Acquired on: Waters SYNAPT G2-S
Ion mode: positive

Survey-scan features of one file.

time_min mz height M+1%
10.76 345.232 1.6e3 -
10.76 189.179 1.4e3 -
10.76 349.227 5.6e2 -
10.76 138.054 5.3e2 -
10.79 267.179 9.0e2 -
10.79 284.318 8.0e2 -
10.79 150.058 5.7e2 -
10.79 311.189 5.3e2 -
10.85 294.339 1.5e3 -
10.85 225.203 1.1e3 -
10.85 153.140 1.1e3 -
10.85 155.019 6.8e2 -
10.85 166.004 6.7e2 -
10.85 187.163 5.7e2 -
10.85 289.203 5.1e2 -
10.85 688.540 4.9e2 -
10.88 196.991 1.2e3 -
10.88 197.169 8.6e2 -
10.88 261.205 6.1e2 -
10.88 433.133 5.6e2 -
10.92 311.211 1.1e3 -
10.92 207.585 1.1e3 -
10.92 307.251 9.6e2 -
10.92 155.012 7.3e2 -
10.92 201.179 6.0e2 -
10.92 147.033 5.8e2 -
10.92 396.249 5.6e2 -
10.95 257.121 1.5e3 -
10.95 281.234 8.7e2 -
10.95 376.355 7.9e2 -
10.95 325.204 6.8e2 -
10.95 298.272 4.9e2 -
10.95 317.076 4.6e2 -
10.95 325.261 4.6e2 -
10.98 133.096 1.4e3 -
10.98 219.228 8.2e2 -
10.98 231.157 7.7e2 -
10.98 183.189 7.7e2 -
10.98 528.451 7.6e2 -
10.98 141.007 6.8e2 -
